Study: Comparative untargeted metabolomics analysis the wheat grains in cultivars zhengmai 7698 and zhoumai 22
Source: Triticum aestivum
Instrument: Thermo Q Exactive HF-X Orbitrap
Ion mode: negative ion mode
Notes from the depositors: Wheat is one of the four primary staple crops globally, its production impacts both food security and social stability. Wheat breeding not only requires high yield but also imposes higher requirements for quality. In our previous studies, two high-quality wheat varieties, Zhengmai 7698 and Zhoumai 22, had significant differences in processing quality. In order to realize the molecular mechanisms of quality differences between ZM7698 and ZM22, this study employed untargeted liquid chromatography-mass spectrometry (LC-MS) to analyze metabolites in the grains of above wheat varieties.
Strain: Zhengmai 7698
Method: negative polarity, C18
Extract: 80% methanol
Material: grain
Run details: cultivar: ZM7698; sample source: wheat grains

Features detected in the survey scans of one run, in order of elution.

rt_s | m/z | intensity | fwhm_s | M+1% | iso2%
358 | 190.9279 | 3.5e6 | 37 | - | -
358 | 605.3184 | 3.1e6 | 12 | - | -
358 | 309.0163 | 2.5e6 | 39 | - | -
358 | 352.9860 | 2.5e6 | 69 | - | -
358 | 359.0325 | 1.5e6 | 35 | - | -
358 | 533.0263 | 1.3e6 | 11 | - | -
358 | 409.1850 | 1.3e6 | 7 | - | -
358 | 326.9035 | 1.2e6 | 8 | - | -
358 | 383.0335 | 1.2e6 | 5 | - | -
358 | 751.3765 | 7.9e6 | 8 | - | -
358 | 749.3611 | 7.3e6 | 7 | 36 | -
358 | 705.3712 | 6.8e6 | 9 | 37 | -
358 | 222.9993 | 5.6e6 | 42 | - | -
358 | 368.9986 | 5.4e6 | 50 | - | -
358 | 415.0209 | 4.8e6 | 44 | - | -
358 | 399.0081 | 4.2e6 | 66 | - | -
358 | 587.3057 | 3.6e6 | 12 | - | -
358 | 463.0218 | 3.4e6 | 55 | - | -
358 | 565.3234 | 3.2e6 | 13 | - | -
358 | 213.1129 | 2.7e6 | 5 | - | -
358 | 463.2188 | 2.5e6 | 5 | - | -
358 | 495.0283 | 2.4e6 | 49 | - | -
358 | 363.1452 | 2.0e6 | 8 | - | -
358 | 217.0503 | 1.9e6 | 4 | - | -
358 | 351.0447 | 1.9e6 | 25 | - | -
358 | 771.3433 | 1.8e6 | 4 | - | -
358 | 344.9809 | 1.6e6 | 14 | - | -
358 | 727.3522 | 1.5e6 | 4 | - | -
358 | 417.2498 | 1.5e6 | 13 | - | -
358 | 394.8907 | 1.3e6 | 19 | - | -
358 | 181.0864 | 1.2e6 | 2 | - | -
358 | 491.0357 | 1.2e6 | 5 | - | -
359 | 151.1119 | 2.7e6 | 4 | - | -
359 | 174.9977 | 2.5e6 | 7 | - | -
359 | 301.2022 | 1.8e6 | 9 | - | -
359 | 729.3682 | 1.4e6 | 4 | - | -
359 | 423.2982 | 1.2e6 | 3 | - | -
359 | 339.0077 | 8.3e6 | 37 | - | -
359 | 254.9862 | 5.8e6 | 29 | - | -
359 | 232.9841 | 5.0e6 | 38 | - | -
359 | 272.9968 | 4.7e6 | 49 | - | -
359 | 336.9924 | 4.6e6 | 54 | - | -
359 | 292.9856 | 3.7e6 | 50 | - | -
359 | 243.0053 | 3.3e6 | 32 | - | -
359 | 327.0254 | 2.3e6 | 52 | - | -
359 | 213.0741 | 2.1e6 | 3 | - | -
359 | 293.0219 | 1.8e6 | 39 | - | -
359 | 210.9821 | 1.2e6 | 5 | - | -
360 | 260.9963 | 5.0e6 | 30 | - | -
360 | 223.0281 | 2.8e6 | 9 | - | -
360 | 261.0156 | 2.7e6 | 44 | - | -
360 | 297.0165 | 2.5e6 | 51 | - | -
360 | 509.0441 | 1.6e6 | 18 | - | -
360 | 367.0392 | 1.6e6 | 29 | - | -
360 | 180.9913 | 1.2e6 | 6 | - | -
361 | 332.9982 | 4.7e6 | 55 | - | -
361 | 298.9946 | 4.6e6 | 65 | - | -
361 | 281.1759 | 2.8e6 | 4 | - | -
361 | 251.0925 | 1.9e6 | 3 | - | -
361 | 411.0456 | 1.7e6 | 16 | - | -
361 | 279.0255 | 1.3e6 | 8 | - | -
361 | 539.0356 | 1.1e6 | 4 | - | -
361 | 248.9954 | 6.5e6 | 28 | - | -
361 | 206.9879 | 5.3e6 | 12 | - | -
361 | 252.9904 | 5.2e6 | 35 | - | -
361 | 237.0149 | 1.9e6 | 38 | - | -
361 | 322.9778 | 1.2e6 | 3 | - | -
362 | 201.1128 | 7.4e6 | 4 | - | -
362 | 387.0265 | 6.4e6 | 29 | - | -
362 | 269.0025 | 6.0e6 | 37 | - | -
362 | 262.9946 | 6.0e6 | 39 | - | -
362 | 487.3280 | 3.9e6 | 6 | - | -
362 | 311.0130 | 3.5e6 | 50 | - | -
362 | 397.0301 | 3.3e6 | 37 | - | -
362 | 445.0314 | 2.8e6 | 43 | - | -
362 | 251.0112 | 2.7e6 | 30 | - | -
362 | 303.2178 | 2.6e6 | 9 | - | -
362 | 249.0152 | 2.5e6 | 36 | - | -
362 | 615.3367 | 2.2e6 | 5 | - | -
362 | 417.0365 | 2.1e6 | 48 | - | -
362 | 413.2167 | 1.9e6 | 6 | - | -
362 | 236.0959 | 1.8e6 | 3 | - | -
362 | 235.0974 | 1.5e6 | 2 | - | -
362 | 378.9842 | 1.3e6 | 6 | - | -
362 | 238.9941 | 4.4e6 | 37 | - | -
362 | 591.3392 | 3.8e6 | 5 | - | -
362 | 255.0058 | 3.7e6 | 44 | - | -
362 | 263.0122 | 3.7e6 | 41 | - | -
362 | 223.0948 | 3.5e6 | 4 | - | -
362 | 659.3269 | 2.5e6 | 5 | - | -
362 | 299.0925 | 1.9e6 | 2 | - | -
363 | 294.9821 | 4.9e6 | 6 | - | -
363 | 269.0216 | 2.3e6 | 36 | - | -
363 | 485.3122 | 2.0e6 | 6 | - | -
364 | 545.3336 | 6.7e6 | 7 | 34 | -
364 | 329.0669 | 6.5e6 | 4 | - | -
364 | 329.1008 | 6.0e6 | 4 | - | -
364 | 326.9887 | 5.0e6 | 45 | - | -
364 | 317.1031 | 3.4e6 | 4 | - | -
364 | 293.0037 | 3.4e6 | 56 | - | -
364 | 437.1819 | 2.3e6 | 8 | - | -
364 | 193.0501 | 1.6e6 | 4 | - | -
364 | 245.0218 | 1.6e6 | 34 | - | -
364 | 358.9948 | 6.9e6 | 42 | - | -
364 | 439.2317 | 2.9e6 | 11 | - | -
364 | 325.1082 | 2.7e6 | 4 | - | -
364 | 317.0224 | 2.5e6 | 41 | - | -
364 | 306.9823 | 2.1e6 | 52 | - | -
364 | 284.9811 | 2.0e6 | 16 | - | -
364 | 691.3913 | 1.7e6 | 11 | - | -
365 | 559.3126 | 2.8e6 | 13 | - | -
365 | 185.1177 | 2.1e6 | 5 | - | -
365 | 349.0289 | 2.0e6 | 42 | - | -
365 | 735.3813 | 1.9e6 | 9 | - | -
365 | 301.1083 | 1.8e6 | 2 | - | -
365 | 439.0406 | 1.3e6 | 11 | - | -
365 | 551.3442 | 6.9e6 | 5 | 26 | -
365 | 505.3388 | 6.7e6 | 6 | 32 | -
365 | 733.3660 | 3.7e6 | 8 | 34 | -
365 | 159.1018 | 2.3e6 | 3 | - | -
365 | 323.1498 | 1.8e6 | 4 | - | -
365 | 486.2712 | 1.7e6 | 4 | - | -
366 | 339.1813 | 7.8e6 | 4 | 20 | -
366 | 299.0562 | 4.3e6 | 4 | - | -
366 | 228.1603 | 2.6e6 | 4 | - | -
366 | 175.1121 | 2.2e6 | 4 | - | -
366 | 286.9769 | 1.5e6 | 4 | - | -
366 | 240.9901 | 5.3e6 | 45 | - | -
366 | 339.0870 | 3.9e6 | 5 | - | -
366 | 327.0071 | 3.7e6 | 49 | - | -
366 | 549.3283 | 2.9e6 | 5 | - | -
366 | 369.2283 | 2.4e6 | 32 | - | -
366 | 383.0775 | 2.2e6 | 4 | - | -
366 | 409.0299 | 2.1e6 | 46 | - | -
366 | 259.1915 | 1.6e6 | 5 | - | -
366 | 519.0087 | 1.3e6 | 5 | - | -
367 | 171.1019 | 5.2e6 | 5 | - | -
367 | 419.0328 | 4.4e6 | 32 | - | -
367 | 689.3761 | 3.6e6 | 8 | - | -
367 | 393.1899 | 3.6e6 | 9 | - | -
367 | 435.0271 | 3.5e6 | 39 | - | -
367 | 295.0193 | 2.3e6 | 56 | - | -
367 | 239.0906 | 2.2e6 | 4 | - | -
367 | 361.1296 | 1.9e6 | 4 | - | -
367 | 301.0286 | 1.4e6 | 16 | - | -
367 | 289.0277 | 1.4e6 | 11 | - | -
368 | 213.1128 | 3.9e6 | 6 | - | -
368 | 169.1226 | 1.4e6 | 3 | - | -
368 | 235.0950 | 2.4e6 | 5 | - | -
369 | 323.1865 | 5.1e6 | 8 | - | -
369 | 385.0107 | 4.5e6 | 43 | - | -
369 | 647.3655 | 4.2e6 | 9 | - | -
369 | 391.1741 | 2.4e6 | 4 | - | -
369 | 449.0431 | 1.9e6 | 40 | - | -
369 | 265.1444 | 1.4e6 | 3 | - | -
369 | 401.2545 | 1.3e6 | 11 | - | -
369 | 324.9919 | 5.2e6 | 49 | - | -
369 | 209.1179 | 4.9e6 | 4 | - | -
369 | 397.0930 | 4.4e6 | 5 | - | -
369 | 315.0074 | 4.1e6 | 51 | - | -
369 | 288.9914 | 3.7e6 | 45 | - | -
369 | 401.0415 | 2.6e6 | 30 | - | -
369 | 277.1058 | 2.3e6 | 4 | - | -
370 | 295.0008 | 4.9e6 | 42 | - | -
370 | 270.9815 | 3.0e6 | 41 | - | -
370 | 659.3266 | 1.7e6 | 2 | - | -
371 | 312.9731 | 6.5e6 | 4 | - | -
371 | 246.9811 | 6.0e6 | 8 | - | -
371 | 335.0135 | 4.0e6 | 46 | - | -
371 | 403.0208 | 3.9e6 | 43 | - | -
371 | 347.0135 | 3.2e6 | 49 | - | -
371 | 180.9887 | 2.1e6 | 9 | - | -
371 | 461.0433 | 1.9e6 | 38 | - | -
371 | 487.3277 | 1.5e6 | 4 | - | -
371 | 273.2074 | 1.4e6 | 3 | - | -
371 | 315.2542 | 1.1e6 | 4 | - | -
371 | 405.0170 | 7.0e6 | 34 | - | -
371 | 281.0026 | 6.4e6 | 34 | - | -
371 | 401.0049 | 5.9e6 | 46 | - | -
371 | 278.9875 | 5.3e6 | 19 | - | -
371 | 329.0036 | 5.3e6 | 43 | - | -
371 | 266.9865 | 5.2e6 | 33 | - | -
371 | 287.0123 | 4.8e6 | 40 | - | -
371 | 451.0391 | 3.9e6 | 30 | - | -
371 | 290.9876 | 3.5e6 | 50 | - | -
371 | 367.0199 | 3.3e6 | 43 | - | -
371 | 427.0205 | 3.3e6 | 50 | - | -
371 | 433.0474 | 2.4e6 | 30 | - | -
371 | 347.1087 | 1.9e6 | 2 | - | -
371 | 325.0286 | 1.8e6 | 52 | - | -
371 | 648.3687 | 1.6e6 | 4 | - | -
371 | 521.0251 | 1.4e6 | 4 | - | -
371 | 443.0524 | 1.3e6 | 9 | - | -
372 | 211.1335 | 7.8e6 | 4 | - | -
372 | 391.0014 | 6.8e6 | 43 | - | -
372 | 423.0078 | 6.2e6 | 43 | - | -
372 | 389.0051 | 5.6e6 | 43 | - | -
372 | 317.0044 | 5.1e6 | 72 | - | -
372 | 229.0090 | 4.7e6 | 39 | - | -
372 | 363.0074 | 4.5e6 | 57 | - | -
372 | 279.1214 | 4.4e6 | 4 | - | -
372 | 299.0140 | 3.5e6 | 72 | - | -
372 | 343.0194 | 3.3e6 | 52 | - | -
372 | 258.9814 | 3.3e6 | 26 | - | -
372 | 319.0185 | 3.0e6 | 39 | - | -
372 | 377.0232 | 2.8e6 | 51 | - | -
372 | 513.0185 | 2.8e6 | 52 | - | -
372 | 354.9833 | 2.3e6 | 54 | - | -
372 | 499.0028 | 2.1e6 | 58 | - | -
372 | 649.3814 | 1.8e6 | 9 | - | -
372 | 589.3226 | 1.7e6 | 12 | - | -
372 | 351.0253 | 1.7e6 | 36 | - | -
372 | 373.0289 | 1.5e6 | 16 | - | -
372 | 473.0436 | 1.4e6 | 13 | - | -
372 | 322.9777 | 1.3e6 | 4 | - | -
372 | 423.2969 | 2.0e6 | 11 | - | -
372 | 587.3056 | 1.4e6 | 6 | - | -
372 | 378.9835 | 1.1e6 | 5 | - | -
373 | 356.9984 | 7.5e6 | 36 | - | -
373 | 320.9978 | 6.1e6 | 42 | - | -
373 | 377.2910 | 6.0e6 | 9 | - | -
373 | 284.9969 | 6.0e6 | 49 | - | -
373 | 286.9944 | 5.2e6 | 60 | - | -
373 | 465.0178 | 4.8e6 | 42 | - | -
373 | 299.0266 | 4.6e6 | 8 | - | -
373 | 316.9861 | 4.3e6 | 21 | - | -
373 | 418.9957 | 4.0e6 | 49 | - | -
373 | 310.9947 | 3.4e6 | 53 | - | -
373 | 391.0208 | 2.4e6 | 64 | - | -
373 | 823.3980 | 2.1e6 | 4 | - | -
373 | 349.1999 | 1.8e6 | 5 | - | -
373 | 383.0509 | 1.2e6 | 5 | - | -
374 | 395.2053 | 8.2e6 | 13 | 22 | -
374 | 300.9917 | 6.1e6 | 50 | - | -
374 | 437.0233 | 5.8e6 | 36 | - | -
374 | 345.2283 | 5.3e6 | 5 | - | -
374 | 353.0042 | 4.7e6 | 48 | - | -
374 | 447.0274 | 4.0e6 | 39 | - | -
374 | 367.0824 | 3.6e6 | 5 | - | -
374 | 449.0056 | 3.4e6 | 62 | - | -
374 | 479.0337 | 2.9e6 | 38 | - | -
374 | 367.2105 | 2.5e6 | 4 | - | -
374 | 431.2293 | 2.4e6 | 3 | - | -
374 | 441.0180 | 2.4e6 | 68 | - | -
374 | 251.0925 | 2.3e6 | 4 | - | -
374 | 341.0219 | 2.1e6 | 40 | - | -
374 | 491.0338 | 2.0e6 | 42 | - | -
374 | 381.0352 | 1.9e6 | 36 | - | -
374 | 339.0249 | 1.8e6 | 56 | - | -
374 | 478.9958 | 1.7e6 | 59 | - | -
374 | 305.0030 | 6.4e6 | 42 | - | -
374 | 339.0874 | 4.5e6 | 4 | - | -
374 | 481.0122 | 3.1e6 | 48 | - | -
374 | 463.1933 | 2.5e6 | 13 | - | -
374 | 539.0341 | 1.7e6 | 37 | - | -
374 | 509.2360 | 1.6e6 | 2 | - | -
374 | 439.0397 | 1.2e6 | 5 | - | -
375 | 237.1106 | 5.7e6 | 4 | - | -
375 | 280.9852 | 5.6e6 | 29 | - | -
375 | 325.0092 | 4.4e6 | 41 | - | -
375 | 556.2337 | 4.4e6 | 4 | - | -
375 | 399.0262 | 3.2e6 | 41 | - | -
375 | 236.9792 | 2.7e6 | 7 | - | -
375 | 578.2151 | 1.8e6 | 2 | - | -
375 | 413.2195 | 1.6e6 | 2 | - | -
375 | 402.9839 | 1.4e6 | 11 | - | -
375 | 393.0357 | 1.3e6 | 26 | - | -
375 | 441.2474 | 4.6e6 | 12 | - | -
375 | 361.0105 | 4.5e6 | 58 | - | -
375 | 344.9978 | 4.3e6 | 45 | - | -
375 | 338.9886 | 4.1e6 | 45 | - | -
375 | 453.0178 | 3.9e6 | 46 | - | -
375 | 445.0114 | 3.7e6 | 46 | - | -
375 | 395.0139 | 3.6e6 | 53 | - | -
375 | 359.0137 | 3.3e6 | 48 | - | -
375 | 221.0817 | 2.9e6 | 5 | - | -
375 | 473.0245 | 2.2e6 | 66 | - | -
375 | 415.2346 | 1.6e6 | 3 | - | -
375 | 413.0420 | 1.4e6 | 24 | - | -
375 | 529.0118 | 1.3e6 | 12 | - | -
376 | 469.0297 | 4.5e6 | 33 | - | -
376 | 365.0044 | 4.0e6 | 52 | - | -
376 | 483.0084 | 4.0e6 | 42 | - | -
376 | 157.0862 | 2.7e6 | 3 | - | -
376 | 429.0366 | 2.6e6 | 40 | - | -
376 | 507.0084 | 2.1e6 | 51 | - | -
376 | 527.0347 | 2.0e6 | 43 | - | -
376 | 225.0742 | 1.9e6 | 2 | - | -
376 | 391.1739 | 1.7e6 | 4 | - | -
376 | 563.0139 | 1.6e6 | 46 | - | -
376 | 409.1869 | 1.5e6 | 2 | - | -
376 | 451.0020 | 4.1e6 | 51 | - | -
376 | 497.0244 | 3.8e6 | 33 | - | -
376 | 345.0163 | 3.7e6 | 53 | - | -
376 | 348.9921 | 3.2e6 | 63 | - | -
376 | 379.0202 | 2.8e6 | 51 | - | -
376 | 372.2476 | 2.7e6 | 10 | - | -
376 | 447.2601 | 2.4e6 | 4 | - | -
376 | 515.2861 | 2.1e6 | 16 | - | -
376 | 361.0290 | 1.7e6 | 47 | - | -
376 | 693.4077 | 1.6e6 | 4 | - | -
377 | 435.9579 | 6.3e6 | 4 | - | -
377 | 343.0006 | 4.5e6 | 60 | - | -
377 | 313.0102 | 3.8e6 | 53 | - | -
377 | 359.2808 | 3.6e6 | 12 | - | -
377 | 307.0184 | 3.2e6 | 35 | - | -
377 | 342.9827 | 2.6e6 | 42 | - | -
377 | 199.1335 | 2.5e6 | 5 | - | -
377 | 449.2760 | 2.5e6 | 11 | - | -
377 | 375.0265 | 2.4e6 | 60 | - | -
377 | 289.1811 | 1.6e6 | 3 | - | -
378 | 399.2367 | 7.7e6 | 5 | 22 | -
378 | 571.3108 | 6.3e6 | 6 | 34 | -
378 | 346.9943 | 4.7e6 | 43 | - | -
378 | 312.9917 | 4.1e6 | 51 | - | -
378 | 417.0171 | 4.1e6 | 46 | - | -
378 | 169.0862 | 6.3e6 | 4 | - | -
378 | 362.9888 | 3.0e6 | 50 | - | -
378 | 237.0742 | 2.6e6 | 3 | - | -
378 | 125.0961 | 2.3e6 | 3 | - | -
378 | 441.0363 | 2.0e6 | 42 | - | -
378 | 467.2244 | 2.0e6 | 3 | - | -
378 | 575.0156 | 1.6e6 | 9 | - | -
378 | 639.2978 | 1.6e6 | 4 | - | -
378 | 502.9959 | 1.3e6 | 4 | - | -
378 | 509.0436 | 1.2e6 | 5 | - | -
379 | 569.2948 | 7.3e6 | 9 | 33 | -
379 | 322.9940 | 5.2e6 | 48 | - | -
379 | 374.9891 | 4.9e6 | 26 | - | -
379 | 413.0048 | 4.0e6 | 56 | - | -
379 | 439.0018 | 3.7e6 | 50 | - | -
379 | 357.0162 | 3.7e6 | 48 | - | -
379 | 385.2235 | 2.5e6 | 5 | - | -
379 | 281.1760 | 2.4e6 | 5 | - | -
379 | 411.0266 | 2.4e6 | 48 | - | -
379 | 461.0244 | 2.3e6 | 65 | - | -
379 | 434.9898 | 2.2e6 | 62 | - | -
379 | 463.0395 | 1.9e6 | 38 | - | -
379 | 637.2830 | 1.9e6 | 6 | - | -
379 | 436.9863 | 1.8e6 | 57 | - | -
379 | 344.9794 | 1.7e6 | 9 | - | -
379 | 577.0316 | 1.7e6 | 23 | - | -
379 | 289.0275 | 1.2e6 | 6 | - | -
379 | 302.9874 | 4.8e6 | 45 | - | -
379 | 475.0210 | 2.7e6 | 59 | - | -
379 | 363.2179 | 2.2e6 | 8 | - | -
379 | 310.1638 | 2.1e6 | 3 | - | -
379 | 349.1635 | 1.3e6 | 2 | - | -
380 | 183.1384 | 4.9e6 | 4 | - | -
380 | 337.0098 | 4.7e6 | 42 | - | -
380 | 376.9857 | 3.3e6 | 51 | - | -
380 | 282.9814 | 3.1e6 | 46 | - | -
380 | 360.9919 | 2.6e6 | 63 | - | -
380 | 410.9894 | 1.9e6 | 54 | - | -
380 | 439.0385 | 1.3e6 | 28 | - | -
380 | 492.9928 | 1.2e6 | 5 | - | -
381 | 357.0933 | 6.6e6 | 5 | - | -
381 | 311.0880 | 6.3e6 | 5 | - | -
381 | 249.1108 | 5.3e6 | 5 | - | -
381 | 314.9879 | 4.8e6 | 33 | - | -
381 | 321.1708 | 4.3e6 | 5 | - | -
381 | 442.9956 | 2.1e6 | 58 | - | -
381 | 221.1181 | 7.9e6 | 4 | - | -
381 | 394.9950 | 3.2e6 | 51 | - | -
381 | 425.0807 | 3.1e6 | 4 | - | -
381 | 379.0755 | 2.5e6 | 4 | - | -
381 | 493.0672 | 2.4e6 | 4 | - | -
381 | 447.0623 | 1.7e6 | 5 | - | -
381 | 475.0391 | 1.3e6 | 31 | - | -
382 | 451.0209 | 2.2e6 | 71 | - | -
382 | 233.1156 | 2.0e6 | 5 | - | -
382 | 423.0274 | 1.8e6 | 68 | - | -
382 | 180.9884 | 1.8e6 | 9 | - | -
382 | 465.2084 | 3.0e6 | 9 | - | -
382 | 437.0046 | 2.7e6 | 64 | - | -
382 | 398.9893 | 2.4e6 | 58 | - | -
382 | 351.2158 | 2.4e6 | 8 | - | -
382 | 320.9790 | 1.5e6 | 46 | - | -
382 | 521.0240 | 1.5e6 | 37 | - | -
382 | 465.0364 | 1.5e6 | 4 | - | -
383 | 435.0076 | 4.5e6 | 39 | - | -
383 | 379.0012 | 4.5e6 | 62 | - | -
383 | 274.9763 | 4.3e6 | 6 | - | -
383 | 377.0044 | 4.2e6 | 49 | - | -
383 | 403.0012 | 4.1e6 | 46 | - | -
383 | 313.2750 | 4.1e6 | 5 | - | -
383 | 397.0107 | 4.0e6 | 48 | - | -
383 | 382.9954 | 3.7e6 | 56 | - | -
383 | 447.0079 | 3.5e6 | 45 | - | -
383 | 416.9989 | 3.4e6 | 68 | - | -
383 | 384.9926 | 3.2e6 | 62 | - | -
383 | 393.0174 | 3.2e6 | 63 | - | -
383 | 387.0077 | 3.0e6 | 62 | - | -
383 | 386.9895 | 3.0e6 | 54 | - | -
383 | 407.0138 | 2.8e6 | 53 | - | -
383 | 428.9988 | 2.7e6 | 72 | - | -
383 | 499.0207 | 2.5e6 | 45 | - | -
383 | 457.0112 | 2.5e6 | 66 | - | -
383 | 467.0337 | 2.4e6 | 47 | - | -
383 | 328.9861 | 2.4e6 | 49 | - | -
